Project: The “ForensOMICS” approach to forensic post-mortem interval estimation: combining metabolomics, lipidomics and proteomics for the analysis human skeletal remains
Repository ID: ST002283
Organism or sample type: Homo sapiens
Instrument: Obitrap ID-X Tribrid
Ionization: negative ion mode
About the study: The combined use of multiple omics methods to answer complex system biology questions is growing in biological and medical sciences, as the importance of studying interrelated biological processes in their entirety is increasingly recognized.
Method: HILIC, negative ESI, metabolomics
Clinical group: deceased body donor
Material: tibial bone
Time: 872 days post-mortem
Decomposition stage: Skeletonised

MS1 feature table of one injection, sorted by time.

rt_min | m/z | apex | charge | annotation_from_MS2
1.93 | 1007.647 | 5.2e5 | 1 |
1.93 | 1128.674 | 3.1e5 | 1 |
1.96 | 834.486 | 7.0e5 | 1 |
1.97 | 838.461 | 5.0e6 | 1 |
1.97 | 848.489 | 4.3e6 | 1 |
1.97 | 844.516 | 6.4e5 | - |
1.97 | 792.464 | 4.4e5 | 1 |
1.97 | 856.471 | 3.5e5 | 1 |
1.98 | 489.276 | 1.2e6 | 1 |
1.98 | 865.480 | 7.1e5 | 1 |
1.98 | 407.185 | 3.9e5 | 1 |
1.98 | 1142.690 | 3.8e5 | 1 |
1.99 | 800.503 | 7.7e5 | 1 |
2.01 | 810.532 | 1.1e6 | - |
2.01 | 754.448 | 7.6e5 | 1 |
2.01 | 708.443 | 4.3e5 | 1 |
2.02 | 485.188 | 9.7e5 | 1 |
2.02 | 962.466 | 4.6e5 | 1 |
2.03 | 796.516 | 5.2e5 | - |
2.03 | 804.477 | 3.8e5 | 1 |
2.04 | 1074.721 | 5.4e5 | 1 |
2.04 | 814.506 | 4.6e5 | 1 |
2.04 | 786.486 | 4.3e5 | 1 |
2.04 | 1122.721 | 4.2e5 | 1 |
2.05 | 615.009 | 5.1e5 | 1 |
2.06 | 797.512 | 9.3e5 | 1 |
2.07 | 818.492 | 1.2e7 | 1 |
2.07 | 780.521 | 8.3e6 | 1 |
2.07 | 770.492 | 6.1e6 | 1 |
2.07 | 845.511 | 1.5e6 | 1 |
2.07 | 473.281 | 1.1e6 | 1 |
2.07 | 734.515 | 6.9e5 | - |
2.07 | 1054.751 | 4.1e5 | 1 |
2.07 | 511.204 | 4.0e5 | 1 |
2.07 | 895.501 | 3.6e5 | - |
2.08 | 828.521 | 1.4e7 | 1 |
2.08 | 942.497 | 1.1e6 | 1 |
2.08 | 896.506 | 5.1e5 | 1 |
2.09 | 367.117 | 5.5e5 | 1 |
2.09 | 367.244 | 4.6e5 | 1 |
2.11 | 489.276 | 6.8e5 | 1 |
2.12 | 794.537 | 2.4e7 | 1 | C40H72N7O9-
2.12 | 784.509 | 1.9e7 | 1 |
2.12 | 748.530 | 2.0e6 | 1 | C39H70N7O7-
2.12 | 908.513 | 1.7e6 | 1 |
2.12 | 862.523 | 7.2e5 | 1 |
2.13 | 811.527 | 2.7e6 | 1 |
2.14 | 1068.768 | 3.4e5 | - |
2.18 | 737.505 | 4.7e5 | 1 |
2.18 | 681.001 | 3.9e5 | 1 |
2.19 | 739.520 | 1.5e6 | 1 | C39H71N4O9-
2.19 | 729.491 | 4.3e5 | 1 |
2.22 | 513.219 | 4.0e5 | 1 |
2.24 | 894.516 | 1.9e6 | 1 |
2.24 | 753.535 | 7.7e5 | 1 |
2.27 | 680.439 | 9.0e5 | 1 |
2.27 | 475.341 | 3.8e5 | 1 | C29H47O5-
2.30 | 375.086 | 4.7e5 | 1 |
2.30 | 460.305 | 3.4e5 | 1 |
2.34 | 477.360 | 1.6e6 | 1 |
2.34 | 397.330 | 3.7e5 | 1 | C24H45O4-
2.37 | 724.465 | 4.5e5 | 1 |
2.37 | 1031.058 | 3.2e5 | 2 |
2.41 | 701.425 | 3.7e5 | 1 |
2.41 | 540.329 | 3.2e5 | 1 |
2.46 | 576.428 | 3.3e5 | 1 |
2.55 | 505.424 | 4.3e5 | 1 |
2.57 | 416.373 | 3.0e6 | 1 |
2.57 | 503.182 | 9.1e5 | 1 |
2.57 | 605.422 | 7.5e5 | 1 |
2.62 | 463.341 | 1.4e6 | 1 | C28H47O5-
2.62 | 708.470 | 9.8e5 | 1 |
2.62 | 425.362 | 6.2e5 | 1 | C26H49O4-
2.62 | 511.308 | 4.5e5 | - |
2.65 | 641.426 | 7.6e5 | 1 |
2.70 | 595.467 | 5.4e5 | 1 | C34H63N2O6-
2.71 | 495.313 | 1.6e6 | 1 | C28H47O5S-
2.72 | 505.391 | 1.8e6 | 1 |
2.77 | 458.347 | 7.0e5 | 1 | C25H48NO6-
2.78 | 667.463 | 9.2e5 | 1 |
2.80 | 475.341 | 2.4e6 | 1 | C29H47O5-
2.80 | 451.320 | 5.9e5 | 1 |
2.80 | 722.486 | 5.9e5 | 1 |
2.80 | 679.463 | 3.3e5 | 1 |
2.80 | 491.318 | 3.2e5 | 1 |
2.81 | 465.303 | 3.0e6 | 1 |
2.83 | 491.358 | 3.2e6 | - |
2.83 | 449.311 | 1.9e6 | 1 |
2.83 | 355.157 | 1.4e6 | 1 |
2.83 | 367.242 | 8.3e5 | 1 |
2.83 | 527.303 | 6.8e5 | 1 |
2.83 | 591.388 | 5.9e5 | 1 | C34H55O8-
2.83 | 575.466 | 4.7e5 | 1 | C36H63O5-
2.83 | 503.373 | 4.6e5 | 1 |
2.83 | 394.261 | 4.4e5 | 1 |
2.83 | 379.267 | 4.2e5 | - |
2.83 | 573.450 | 3.1e5 | - |
2.87 | 492.360 | 1.2e6 | - |
2.87 | 453.336 | 6.6e5 | 1 |
2.87 | 453.393 | 4.6e5 | 1 |
